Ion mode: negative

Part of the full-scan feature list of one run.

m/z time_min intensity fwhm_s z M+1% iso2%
136.909 11.52 4.7e0 3 - - -
135.901 11.53 8.1e0 4 - - -
195.812 11.55 1.8e1 6 - - -
104.929 11.56 3.0e0 3 - - -
137.890 11.56 3.0e0 4 - - -
162.839 11.57 1.5e1 6 - - -
134.986 11.58 6.5e0 5 - - -
165.855 11.58 6.1e0 4 - - -
114.938 11.59 1.6e1 10 - - -
207.836 11.59 1.2e1 4 - - -
183.015 11.60 1.3e1 5 - - -
103.924 11.60 1.1e1 12 - - -
117.930 11.61 2.6e1 4 - - -
187.847 11.61 9.1e0 7 - - -
125.930 11.62 2.5e1 5 - - -
297.157 11.62 2.4e1 5 - - -
114.933 11.62 1.2e1 5 - - -
157.856 11.62 5.1e0 5 - - -
159.866 11.63 1.1e1 4 - - -
155.873 11.63 9.4e0 2 - - -
208.832 11.63 7.1e0 5 - - -
123.901 11.64 1.2e1 3 - - -
206.971 11.64 1.1e1 4 - - -
229.014 11.64 4.1e0 8 - - -
118.929 11.64 1.7e1 4 - - -
162.979 11.64 1.1e1 8 - - -
195.813 11.67 1.5e1 7 - - -
172.831 11.67 1.3e1 6 - - -
112.987 11.67 7.5e0 3 - - -
145.933 11.68 2.0e1 4 - - -
183.016 11.68 1.2e1 4 - - -
103.924 11.69 8.0e0 3 - - -
187.978 11.69 5.7e0 6 - - -
126.934 11.69 5.1e0 5 - - -
343.724 11.69 4.1e0 3 - - -
160.847 11.70 2.0e1 4 - - -
125.928 11.72 2.1e1 2 - - -
162.837 11.72 1.6e1 4 - - -
272.793 11.72 1.5e1 3 - - -
122.902 11.72 4.1e0 3 - - -
145.929 11.73 1.2e1 3 - - -
167.868 11.73 6.7e0 5 - - -
144.925 11.75 1.6e1 7 - - -
199.802 11.75 1.0e1 3 - - -
243.802 11.77 4.1e0 4 - - -
123.899 11.78 4.5e0 5 - - -
197.812 11.80 1.5e1 2 - - -
101.928 11.80 1.2e1 8 - - -
103.919 11.80 1.0e1 6 - - -
162.974 11.80 9.2e0 3 - - -
143.865 11.80 6.7e0 3 - - -
146.937 11.82 1.3e1 5 - - -
183.018 11.82 9.5e0 4 - - -
128.932 11.82 7.1e0 6 - - -
485.272 11.83 1.6e1 5 - - -
263.866 11.83 3.0e0 4 - - -
170.833 11.84 1.0e1 4 - - -
134.895 11.85 2.9e1 9 - - -
127.875 11.86 2.3e1 5 - - -
309.183 11.86 8.1e0 5 - - -
174.828 11.86 6.1e0 2 - - -
125.927 11.87 1.9e1 10 - - -
168.836 11.88 1.0e1 2 - - -
123.909 11.88 4.1e0 6 - - -
162.981 11.89 1.3e1 4 - - -
189.849 11.89 9.1e0 2 - - -
153.871 11.89 7.1e0 7 - - -
118.901 11.89 5.7e0 4 - - -
135.903 11.90 7.1e0 3 - - -
187.849 11.91 9.7e0 7 - - -
159.870 11.91 1.0e1 6 - - -
141.870 11.91 6.1e0 4 - - -
173.870 11.92 1.2e1 5 - - -
134.989 11.92 9.1e0 3 - - -
160.842 11.93 1.9e1 10 - - -
162.838 11.93 1.7e1 6 - - -
174.830 11.94 8.8e0 3 - - -
287.782 11.94 7.7e0 4 - - -
113.926 11.94 6.1e0 3 - - -
123.901 11.94 5.1e0 5 - - -
125.932 11.95 1.4e1 5 - - -
127.869 11.96 1.5e1 4 - - -
168.833 11.96 1.0e1 3 - - -
102.946 11.97 2.1e1 4 - - -
118.992 11.97 1.0e1 9 - - -
195.811 11.97 1.6e1 8 - - -
180.863 11.97 8.1e0 4 - - -
178.864 11.98 8.1e0 3 - - -
162.981 11.99 1.1e1 3 - - -
177.867 11.99 5.1e0 5 - - -
162.841 12.00 2.0e1 3 - - -
144.924 12.00 1.2e1 4 - - -
183.015 12.00 1.0e1 3 - - -
270.862 12.01 9.1e0 3 - - -
184.852 12.01 4.1e0 5 - - -
125.929 12.02 2.9e1 25 - - -
178.980 12.02 9.8e0 7 - - -
102.951 12.03 2.2e1 3 - - -
134.983 12.03 5.8e0 6 - - -
197.814 12.04 1.9e1 7 - - -
190.933 12.04 5.1e0 5 - - -
136.898 12.05 1.8e1 5 - - -
125.875 12.06 2.8e1 2 - - -
171.830 12.06 3.0e0 3 - - -
136.891 12.07 1.9e1 12 - - -
146.940 12.07 1.3e1 7 - - -
155.861 12.08 7.1e0 4 - - -
160.841 12.08 1.7e1 8 - - -
161.868 12.08 1.6e1 4 - - -
339.209 12.10 6.1e0 4 - - -
151.871 12.11 5.1e0 5 - - -
134.898 12.13 2.7e1 4 - - -
118.998 12.13 5.1e0 10 - - -
162.841 12.13 1.9e1 6 - - -
145.926 12.14 7.1e0 5 - - -
102.948 12.15 2.2e1 14 - - -
134.988 12.16 5.1e0 4 - - -
114.939 12.17 1.6e1 7 - - -
143.865 12.17 6.3e0 6 - - -
118.993 12.18 1.1e1 6 - - -
144.918 12.19 1.4e1 6 - - -
216.847 12.19 9.7e0 5 - - -
137.008 12.20 2.9e1 17 - - -
162.986 12.20 9.1e0 5 - - -
145.933 12.20 7.7e0 5 - - -
168.836 12.21 1.3e1 5 - - -
178.981 12.21 7.1e0 5 - - -
198.864 12.21 5.1e0 5 - - -
195.809 12.24 2.0e1 4 - - -
207.836 12.24 1.0e1 4 - - -
135.896 12.24 8.1e0 6 - - -
183.009 12.24 6.2e0 5 - - -
293.178 12.24 7.1e0 5 - - -
306.755 12.24 4.1e0 5 - - -
199.857 12.26 2.1e1 3 - - -
153.873 12.26 9.5e0 5 - - -
188.853 12.26 6.6e0 6 - - -
155.869 12.26 5.6e0 3 - - -
195.869 12.28 4.9e0 4 - - -
122.894 12.29 6.0e0 6 - - -
311.167 12.30 2.7e1 5 - - -
218.867 12.30 5.8e0 4 - - -
197.808 12.30 2.5e1 6 - - -
178.975 12.30 8.1e0 5 - - -
485.284 12.31 2.6e1 4 - - -
161.867 12.32 1.0e1 6 - - -
113.929 12.32 1.0e1 7 - - -
143.870 12.32 1.0e1 4 - - -
174.825 12.32 9.1e0 5 - - -
162.836 12.33 1.4e1 5 - - -
187.860 12.33 9.1e0 5 - - -
325.186 12.33 7.1e0 5 - - -
445.260 12.33 4.1e0 5 - - -
113.921 12.34 9.1e0 5 - - -
313.174 12.34 6.1e0 6 - - -
102.947 12.35 1.9e1 6 - - -
135.895 12.35 9.1e0 4 - - -
172.834 12.37 2.3e1 13 - - -
134.985 12.37 7.1e0 5 - - -
180.862 12.37 5.1e0 5 - - -
157.864 12.38 9.1e0 3 - - -
170.835 12.39 1.8e1 3 - - -
101.932 12.39 1.3e1 5 - - -
168.840 12.39 1.2e1 3 - - -
206.824 12.39 5.1e0 6 - - -
160.844 12.40 1.8e1 10 - - -
125.871 12.40 1.4e1 7 - - -
199.810 12.41 1.5e1 6 - - -
311.172 12.42 2.8e1 4 - - -
170.831 12.43 1.7e1 4 - - -
145.931 12.43 1.2e1 4 - - -
405.265 12.44 1.8e1 8 - - -
173.871 12.44 1.0e1 5 - - -
205.839 12.44 9.1e0 3 - - -
136.893 12.45 1.9e1 10 - - -
114.936 12.45 1.7e1 12 - - -
113.925 12.45 5.1e0 10 - - -
180.888 12.46 6.5e0 5 - - -
183.854 12.46 4.1e0 5 - - -
310.752 12.46 4.1e0 5 - - -
146.935 12.48 9.1e0 8 - - -
103.921 12.48 8.1e0 6 - - -
101.938 12.49 1.0e1 8 - - -
143.867 12.49 5.1e0 5 - - -
134.987 12.50 1.0e1 4 - - -
125.929 12.51 2.2e1 6 - - -
114.937 12.51 2.0e1 7 - - -
161.862 12.51 1.3e1 5 - - -
325.192 12.52 8.5e0 3 - - -
155.871 12.52 6.1e0 8 - - -
112.989 12.53 1.1e1 6 - - -
163.867 12.54 9.1e0 3 - - -
125.874 12.55 2.4e1 13 - - -
136.899 12.55 1.3e1 4 - - -
173.870 12.55 9.2e0 3 - - -
325.184 12.56 9.1e0 5 - - -
162.986 12.57 9.1e0 5 - - -
101.930 12.58 1.4e1 3 - - -
160.840 12.59 2.2e1 6 - - -
125.930 12.59 1.8e1 7 - - -
